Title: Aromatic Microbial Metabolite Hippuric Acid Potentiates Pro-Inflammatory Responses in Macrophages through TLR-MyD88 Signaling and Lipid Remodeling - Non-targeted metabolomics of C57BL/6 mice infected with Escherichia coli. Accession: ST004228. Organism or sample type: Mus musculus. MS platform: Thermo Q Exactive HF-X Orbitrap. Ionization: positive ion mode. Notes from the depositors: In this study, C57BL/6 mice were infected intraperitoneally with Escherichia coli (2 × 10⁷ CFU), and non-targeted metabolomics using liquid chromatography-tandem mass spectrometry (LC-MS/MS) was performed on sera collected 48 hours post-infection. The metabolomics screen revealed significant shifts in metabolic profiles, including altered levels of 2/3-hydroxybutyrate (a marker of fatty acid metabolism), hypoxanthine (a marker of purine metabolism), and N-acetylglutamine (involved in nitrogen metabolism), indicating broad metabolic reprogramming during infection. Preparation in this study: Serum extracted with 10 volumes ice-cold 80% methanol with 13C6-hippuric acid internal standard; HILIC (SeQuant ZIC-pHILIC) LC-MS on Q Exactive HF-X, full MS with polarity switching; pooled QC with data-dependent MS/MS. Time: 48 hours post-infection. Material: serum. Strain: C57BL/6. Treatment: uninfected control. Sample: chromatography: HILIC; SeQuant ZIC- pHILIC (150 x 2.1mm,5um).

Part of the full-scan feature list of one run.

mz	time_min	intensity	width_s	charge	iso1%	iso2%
143.0489	8.63	2.5e7	11	1	3	4
64.5266	8.63	1.5e7	10	-	-	-
132.0659	8.65	8.0e7	3	-	-	-
132.0771	8.65	4.3e7	3	-	-	-
121.0692	8.65	9.5e6	6	-	-	-
184.0738	8.65	7.8e6	10	1	6	-
258.1106	8.67	1.6e9	10	1	9	1
104.1073	8.67	2.9e7	10	1	6	-
64.5270	8.67	1.6e7	9	-	-	-
90.0552	8.69	1.8e7	3	-	-	-
132.0665	8.70	1.8e8	6	1	6	1
132.0769	8.72	9.0e8	6	-	-	-
86.0603	8.74	1.1e7	9	-	-	-
309.1297	8.74	9.9e6	9	1	12	-
230.0963	8.76	4.6e7	11	1	9	5
270.1187	8.78	1.3e7	10	1	10	-
90.0552	8.80	2.1e8	4	1	4	-
132.0770	8.82	3.6e9	4	1	5	-
133.0741	8.83	4.2e7	10	1	4	-
114.0665	8.83	1.3e7	11	-	-	-
263.1467	8.83	1.2e7	8	1	8	-
94.0623	8.83	8.4e6	12	-	-	-
132.0770	8.87	3.6e9	7	1	0	-
90.0552	8.87	2.3e8	9	1	4	-
133.0803	8.87	1.8e8	8	1	2	-
110.0273	8.89	1.8e7	4	-	-	-
133.0804	8.91	1.2e8	7	-	-	-
203.0530	8.91	1.9e7	10	1	7	-
90.0553	8.93	1.1e8	4	-	-	-
147.0767	8.93	6.5e7	3	-	-	-
129.0662	8.93	2.8e7	9	1	4	-
130.0503	8.93	2.3e7	3	-	-	-
133.0743	8.93	1.9e7	4	-	-	-
90.0552	8.95	9.0e7	4	-	-	-
104.0709	8.95	2.1e7	12	-	-	-
149.0237	8.95	7.6e6	45	-	-	-
130.0502	9.00	3.6e8	3	-	-	-
84.0446	9.00	7.9e7	3	-	-	-
148.0800	9.02	9.8e7	4	-	-	-
101.0712	9.04	2.0e7	6	-	-	-
147.0767	9.08	2.3e9	9	1	0	1
131.0536	9.08	4.8e7	7	-	-	-
130.0470	9.08	7.9e6	6	-	-	-
84.0446	9.10	1.9e8	7	1	0	-
130.0502	9.11	1.0e9	12	1	5	1
84.0446	9.11	2.2e8	12	1	0	-
101.0712	9.11	2.4e7	4	1	4	-
148.0738	9.11	1.8e7	11	1	5	-
147.0801	9.11	1.6e7	11	-	-	-
171.0768	9.11	1.3e7	13	1	8	-
102.0553	9.11	1.2e7	16	1	5	-
293.1460	9.11	1.0e7	11	-	-	-
147.0916	9.11	8.9e6	6	1	6	-
148.0606	9.13	3.3e7	4	-	-	-
85.0480	9.13	1.0e7	12	1	5	-
147.0767	9.15	2.6e9	8	1	6	1
84.0447	9.15	2.1e8	7	1	0	-
169.0587	9.15	1.1e7	16	1	7	-
158.1543	9.17	1.1e7	20	-	-	-
146.0929	9.19	2.5e7	4	1	6	-
148.0607	9.21	8.0e7	7	1	5	1
133.0611	9.21	2.2e7	4	-	-	-
190.1190	9.21	9.9e6	8	1	7	-
154.0746	9.21	7.7e6	7	-	-	-
194.0850	9.21	7.7e6	22	1	11	-
132.0771	9.25	5.0e7	9	-	-	-
104.0709	9.26	1.6e7	8	-	-	-
149.0237	9.28	8.4e6	8	-	-	-
194.0850	9.28	7.6e6	7	-	-	-
130.0503	9.30	1.6e8	7	-	-	-
133.0611	9.30	5.5e7	5	1	4	1
184.0738	9.30	2.7e7	5	-	-	-
162.0765	9.32	1.5e7	5	-	-	-
118.0866	9.34	9.1e6	9	-	-	-
106.0502	9.38	2.7e7	3	-	-	-
184.0738	9.40	4.4e7	12	1	5	1
162.0765	9.40	3.9e7	7	1	6	1
144.0660	9.40	8.4e6	9	1	8	-
106.0502	9.41	9.0e7	5	-	-	-
104.0709	9.43	2.1e7	8	-	-	-
212.0956	9.45	1.4e8	41	1	8	4
106.0502	9.45	1.2e8	6	1	3	-
147.0768	9.45	7.1e7	6	-	-	-
76.0396	9.45	4.1e7	3	1	2	1
227.1144	9.45	1.8e7	9	1	9	-
118.0614	9.45	1.7e7	3	-	-	-
149.0238	9.45	8.8e6	7	-	-	-
122.0815	9.45	7.2e6	16	-	-	-
110.0573	9.47	1.1e7	9	-	-	-
106.0502	9.49	1.2e8	6	1	4	-
176.1035	9.49	5.1e7	3	-	-	-
194.0851	9.51	9.5e6	23	-	-	-
159.0769	9.53	6.8e7	3	-	-	-
118.0614	9.53	5.5e7	7	1	3	-
113.0713	9.55	2.3e7	7	-	-	-
134.0452	9.56	1.5e7	8	1	4	-
173.0215	9.56	7.2e6	9	1	3	-
176.1034	9.62	5.7e8	7	1	0	1
276.1195	9.62	2.5e7	10	1	9	-
159.0768	9.64	2.2e8	10	1	0	1
177.1066	9.64	4.0e7	10	1	3	-
113.0712	9.64	3.2e7	11	1	4	-
160.0802	9.64	1.4e7	10	1	3	-
205.0824	9.64	9.2e6	7	1	7	-
116.0709	9.64	8.9e6	11	1	6	-
351.1991	9.64	8.2e6	8	1	12	-
149.0238	9.64	8.0e6	3	-	-	-
104.0709	9.68	1.6e7	7	-	-	-
149.0237	9.73	8.3e6	18	-	-	-
176.0673	9.75	8.2e6	8	1	5	-
104.0709	9.77	2.0e7	5	-	-	-
122.0815	9.81	7.9e6	6	1	4	2
235.0930	9.85	1.3e7	8	1	8	1
249.0458	9.88	9.9e6	9	-	-	-
104.0709	9.92	2.3e7	11	-	-	-
241.0316	9.92	1.8e7	8	1	6	10
122.0815	9.92	8.3e6	26	-	-	-
122.0816	9.96	7.5e6	6	-	-	-
104.0710	9.98	2.3e7	6	1	5	-
176.1035	10.02	7.2e6	7	-	-	-
427.0960	10.21	9.0e6	12	1	12	9
212.0956	10.22	8.4e7	16	-	-	-
104.0710	10.39	1.5e7	7	-	-	-
104.0709	10.53	1.8e7	24	-	-	-
212.0956	10.58	5.8e7	7	-	-	-
122.0815	10.58	7.4e6	25	-	-	-
149.0237	10.58	7.2e6	7	-	-	-
212.0956	10.72	5.6e7	13	-	-	-
122.0816	10.76	7.1e6	5	-	-	-
104.0709	10.89	1.9e7	16	-	-	-
212.0956	10.97	7.5e7	9	-	-	-
176.9717	11.00	2.7e7	5	-	-	-
194.0851	11.02	7.2e6	18	-	-	-
104.1073	11.12	7.9e6	3	1	9	-
104.0709	11.13	1.2e7	7	-	-	-
212.0955	11.15	9.1e7	81	-	-	-
113.1638	11.15	1.4e7	4	-	-	-
193.9983	11.17	6.1e7	72	1	1	1
210.0614	11.17	4.7e7	11	1	6	1
113.1638	11.19	3.6e7	3	-	-	-
104.1072	11.21	9.8e7	6	-	-	-
104.1072	11.23	1.5e8	4	-	-	-
352.9357	11.23	3.1e7	105	1	3	-
176.9716	11.25	1.3e8	30	1	1	1
149.0237	11.25	7.0e6	26	-	-	-
104.1073	11.27	2.9e8	4	1	9	-
113.1638	11.27	1.6e8	4	-	-	-
104.1072	11.32	6.7e8	8	1	0	-
113.1637	11.36	3.2e8	7	1	5	-
105.1106	11.36	4.4e7	6	1	2	-
104.1072	11.41	7.1e8	6	1	0	-
113.1637	11.41	3.2e8	8	1	0	-
104.1072	11.45	7.2e8	9	-	-	-
104.1072	11.55	3.4e8	6	-	-	-
104.0710	11.58	1.1e7	11	-	-	-
104.0708	11.83	1.2e7	14	-	-	-
147.1132	11.94	7.0e6	12	1	5	-
203.1508	12.02	2.8e7	15	1	9	-
62.0604	12.09	1.2e7	9	1	3	-
104.0709	12.15	1.0e7	17	-	-	-
62.0604	12.20	1.1e7	8	-	-	-
176.9716	12.32	6.5e7	6	-	-	-
189.1602	12.32	2.4e7	12	1	9	1
170.0928	12.33	2.2e7	34	1	7	2
156.0772	12.33	1.1e7	11	-	-	-
170.0928	12.39	2.3e7	25	-	-	-
104.0709	12.39	1.1e7	14	-	-	-
176.9717	12.41	6.3e7	5	-	-	-
193.9983	12.41	3.0e7	15	-	-	-
156.0772	12.47	1.7e7	8	-	-	-
176.9717	12.50	6.0e7	10	-	-	-
156.0772	12.54	2.2e7	5	-	-	-
104.0709	12.56	1.0e7	3	-	-	-
104.0709	12.62	1.1e7	25	-	-	-
122.0815	12.62	7.1e6	38	-	-	-
212.0956	12.64	6.8e7	27	-	-	-
176.9716	12.64	5.9e7	9	-	-	-
156.0772	12.64	2.8e7	7	-	-	-
193.9983	12.71	2.9e7	34	-	-	-
133.0975	12.71	1.3e7	5	-	-	-
156.0771	12.75	3.7e7	6	-	-	-
116.0709	12.82	1.3e7	12	1	5	-
176.9716	12.84	5.7e7	7	-	-	-
156.0771	12.84	4.5e7	9	1	6	-
133.0975	12.84	2.4e7	10	1	5	25
116.0709	12.84	1.3e7	10	1	5	-
212.0955	12.86	7.3e7	33	-	-	-
104.0709	12.86	1.1e7	15	-	-	-
110.0716	12.86	7.4e6	5	-	-	-
161.1288	12.99	1.9e7	14	1	7	-
104.0709	13.01	1.1e7	5	-	-	-
176.9716	13.03	5.3e7	7	-	-	-
156.0772	13.03	5.0e7	20	-	-	-
110.0716	13.05	7.9e6	12	-	-	-
176.9716	13.11	5.2e7	6	-	-	-
104.0709	13.11	1.1e7	11	-	-	-
176.9717	13.22	5.2e7	14	-	-	-
193.9983	13.28	2.6e7	14	-	-	-
104.0709	13.30	1.0e7	3	-	-	-
165.0884	13.30	8.9e6	45	-	-	-
176.9716	13.43	5.0e7	7	-	-	-
193.9982	13.43	2.4e7	11	-	-	-
110.0715	13.47	1.4e7	9	-	-	-
84.0810	13.47	1.1e7	5	-	-	-
147.1131	13.48	7.7e7	5	-	-	-
130.0866	13.48	2.9e7	5	1	7	-
104.0708	13.48	1.3e7	7	-	-	-
177.1026	13.48	8.3e6	6	-	-	-
194.0849	13.48	7.5e6	9	-	-	-
165.0884	13.50	1.4e7	23	-	-	-
130.0867	13.52	3.4e7	5	1	8	-
84.0810	13.52	2.0e7	3	1	6	-
104.0709	13.54	1.2e7	10	-	-	-
156.0771	13.56	8.5e7	11	1	7	-
147.1132	13.58	1.5e8	11	1	7	1
212.0956	13.58	1.0e8	126	-	-	-
130.0866	13.58	4.4e7	9	1	6	-
110.0716	13.58	1.4e7	11	1	5	3
194.0850	13.58	8.2e6	14	-	-	-
104.0709	13.63	1.2e7	3	-	-	-
104.0708	13.69	1.2e7	5	-	-	-
160.0761	13.71	5.6e7	12	-	-	-
176.9717	13.71	4.8e7	14	-	-	-
177.1026	13.71	2.4e7	12	-	-	-
194.0850	13.77	7.0e6	10	-	-	-
104.0709	13.80	1.0e7	29	-	-	-
175.1194	13.88	1.2e8	5	-	-	-
177.1026	13.88	2.5e7	10	-	-	-
160.0761	13.90	6.2e7	14	-	-	-
176.9716	13.92	5.0e7	14	-	-	-
193.9983	13.96	2.5e7	34	-	-	-
175.1194	14.03	3.6e8	14	1	7	-
194.0850	14.03	7.3e6	12	-	-	-
185.1277	14.05	3.1e7	14	-	-	-
176.9716	14.22	4.9e7	6	-	-	-
104.0709	14.22	1.0e7	7	-	-	-
193.9983	14.24	2.4e7	61	-	-	-
156.0772	14.28	2.8e7	22	-	-	-
176.9717	14.33	5.0e7	7	-	-	-
104.0709	14.44	1.1e7	14	-	-	-
194.0850	14.48	7.3e6	28	-	-	-
104.0708	14.52	1.1e7	9	-	-	-
194.0850	14.94	7.3e6	20	-	-	-
122.0815	15.03	7.3e6	52	-	-	-
104.0709	15.05	1.1e7	24	-	-	-
104.0709	15.12	1.0e7	10	-	-	-
122.0815	15.18	7.3e6	23	-	-	-
104.0709	15.37	1.1e7	8	-	-	-
194.0851	15.47	7.4e6	34	-	-	-
176.9717	15.52	4.5e7	7	-	-	-
104.0709	15.56	1.1e7	20	-	-	-
212.0956	15.58	7.6e7	19	-	-	-
193.9983	15.58	2.2e7	22	-	-	-
122.0815	15.65	7.0e6	14	-	-	-
156.0772	15.73	7.0e6	18	-	-	-
128.9538	15.75	8.7e6	5	-	-	-
64.0161	15.81	1.1e7	6	-	-	-
62.9820	15.84	1.9e7	3	-	-	-
64.0161	15.86	2.0e7	3	-	-	-
198.9537	15.86	1.2e7	23	1	1	1
220.9356	15.86	8.5e6	11	-	-	-
168.9464	15.88	3.2e7	5	-	-	-
128.9537	15.92	4.1e8	4	-	-	-
242.9176	15.92	7.2e6	32	-	-	-
105.0426	15.94	8.0e6	10	-	-	-
168.9464	15.99	1.4e8	8	-	-	-
64.0161	16.01	6.4e7	9	-	-	-
402.8831	16.05	1.0e7	19	-	-	-
105.0425	16.07	1.0e7	4	-	-	-
128.9538	16.10	7.6e8	4	1	1	1
168.9464	16.10	1.7e8	12	-	-	-
62.9820	16.10	7.4e7	4	-	-	-
64.0161	16.10	6.8e7	4	1	3	-
380.8752	16.10	6.4e7	17	1	3	2
446.8471	16.10	4.3e7	17	1	5	2
318.9006	16.10	3.0e7	19	1	3	-
212.9363	16.10	1.4e7	13	1	4	-
424.8650	16.10	1.2e7	17	1	5	2
526.8843	16.10	1.2e7	17	1	8	4
486.8655	16.10	8.1e6	17	-	-	-
234.9183	16.12	1.8e8	19	1	2	1
274.9108	16.12	1.6e8	19	-	-	-
340.8826	16.12	9.9e7	17	1	4	2
296.9187	16.12	2.9e7	19	1	4	2
380.9010	16.12	1.6e7	18	1	5	3
208.9390	16.12	1.5e7	19	-	-	-
105.0426	16.12	1.1e7	11	-	-	-
62.9821	16.14	6.9e7	4	-	-	-
274.9365	16.14	2.5e7	20	1	4	2
486.8398	16.14	2.3e7	16	1	4	3
358.9191	16.14	1.7e7	19	1	6	-
552.8117	16.14	1.7e7	15	1	5	3
252.9288	16.14	8.9e6	19	1	4	-
128.9538	16.16	7.7e8	8	1	1	-
64.0161	16.16	6.2e7	7	1	3	-
106.9719	16.16	1.2e7	23	-	-	-
62.9820	16.20	6.9e7	7	-	-	-
64.0161	16.20	6.8e7	7	-	-	-
64.0161	16.23	4.2e7	9	-	-	-
144.9278	16.25	4.2e7	3	-	-	-
128.9538	16.27	3.6e8	6	-	-	-
290.8847	16.27	9.7e6	9	-	-	-
250.8922	16.29	1.3e7	10	1	2	7
144.9279	16.31	6.3e7	9	1	1	7
184.9205	16.31	1.5e7	9	1	1	6
176.9717	16.31	1.2e7	7	-	-	-
62.9821	16.33	3.9e7	9	-	-	-
78.9559	16.37	1.4e7	10	-	-	-
94.9299	16.38	1.1e7	6	-	-	-
160.9018	16.40	1.8e7	12	1	1	13
176.9717	16.44	2.0e7	8	-	-	-
94.9299	16.46	1.4e7	6	-	-	-
250.0516	16.48	9.4e6	20	1	7	5
94.9299	16.50	1.4e7	8	-	-	-
176.9717	16.63	2.7e7	11	-	-	-
176.9717	16.71	3.1e7	5	-	-	-
104.0709	16.80	7.4e6	6	-	-	-
176.9717	16.88	3.4e7	10	-	-	-
104.0709	16.90	9.1e6	10	-	-	-
104.0709	16.99	9.6e6	10	-	-	-
104.0709	17.11	9.7e6	8	-	-	-
176.9717	17.12	3.7e7	16	-	-	-
193.9983	17.12	1.8e7	46	-	-	-
194.0851	17.12	7.0e6	15	-	-	-
122.0815	17.12	7.0e6	22	-	-	-
122.0816	17.18	7.5e6	8	-	-	-
212.0956	17.20	6.9e7	43	-	-	-
176.9717	17.20	3.8e7	3	-	-	-
104.0710	17.31	8.9e6	9	-	-	-
198.9537	17.35	7.8e6	47	-	-	-
104.0709	17.49	9.7e6	14	-	-	-
176.9717	17.52	3.9e7	23	-	-	-
212.0956	17.54	7.7e7	42	-	-	-
194.0851	17.54	7.5e6	16	-	-	-
193.9984	17.60	2.0e7	30	-	-	-
176.9717	17.67	3.9e7	6	-	-	-
104.0709	17.69	1.0e7	19	-	-	-
176.9717	17.85	4.0e7	14	-	-	-
193.9984	17.85	2.0e7	16	-	-	-
104.0710	17.86	8.9e6	8	-	-	-
193.9983	17.96	2.0e7	6	-	-	-
212.0956	18.00	7.6e7	10	-	-	-
176.9717	18.00	4.0e7	6	-	-	-
194.0850	18.00	7.7e6	6	-	-	-
104.0709	18.07	9.9e6	8	-	-	-
193.9984	18.11	2.1e7	14	-	-	-
176.9717	18.13	3.9e7	8	-	-	-
194.0851	18.13	7.4e6	11	-	-	-
176.9717	18.21	4.1e7	6	-	-	-
176.9717	18.28	4.0e7	7	-	-	-
193.9983	18.30	2.1e7	22	-	-	-
194.0851	18.30	7.4e6	9	-	-	-
176.9717	18.41	4.1e7	15	1	0	-
149.0238	18.43	7.1e6	22	-	-	-
104.0709	18.49	9.3e6	13	-	-	-
194.0851	18.51	7.4e6	15	-	-	-
193.9984	18.70	2.1e7	22	1	1	-
352.9358	18.74	9.6e6	113	-	-	-
176.9717	18.83	4.2e7	11	-	-	-
194.0850	18.83	8.0e6	5	-	-	-
212.0956	18.91	8.2e7	58	1	8	4
194.0851	18.91	7.9e6	7	1	8	-
104.0709	18.96	1.0e7	26	-	-	-
104.0709	19.06	1.1e7	22	-	-	-
149.0238	19.06	9.9e6	11	-	-	-
122.0815	19.08	7.0e6	16	-	-	-
176.9718	19.12	8.4e6	7	-	-	-
149.0238	19.14	1.8e7	5	1	9	-
172.1337	19.16	9.5e6	6	-	-	-
176.9717	19.21	7.7e6	5	-	-	-
212.0956	19.23	3.6e7	7	-	-	-
338.3423	19.31	8.7e6	15	1	22	2
212.0956	19.56	1.8e7	16	-	-	-
104.0709	19.67	8.0e6	6	-	-	-
104.0709	19.71	7.9e6	10	-	-	-
149.0238	19.79	8.5e6	15	-	-	-
149.0238	19.89	8.1e6	5	-	-	-
212.0956	20.12	1.1e7	6	-	-	-
149.0238	20.14	8.3e6	9	-	-	-
212.0956	20.33	1.1e7	16	-	-	-
149.0238	20.33	9.0e6	6	-	-	-
149.0238	20.60	8.5e6	17	-	-	-
212.0957	20.68	9.6e6	7	-	-	-
149.0237	20.79	8.1e6	10	-	-	-
149.0238	20.99	9.0e6	14	-	-	-
239.1396	21.18	7.0e6	24	-	-	-
212.0956	21.22	9.0e6	10	-	-	-
149.0238	21.26	8.7e6	23	-	-	-
239.1396	21.41	7.4e6	13	-	-	-
212.0956	21.51	1.0e7	10	-	-	-
239.1395	21.51	7.2e6	7	-	-	-
149.0237	21.52	8.8e6	7	-	-	-
149.0238	21.76	8.9e6	24	-	-	-
212.0956	21.77	1.0e7	15	-	-	-
88.0760	21.81	7.0e6	8	-	-	-
212.0957	21.87	1.2e7	7	-	-	-
88.0760	21.89	7.7e6	7	-	-	-
239.1396	21.93	8.1e6	51	-	-	-
212.0957	21.97	1.2e7	12	-	-	-
88.0760	22.01	8.4e6	9	-	-	-
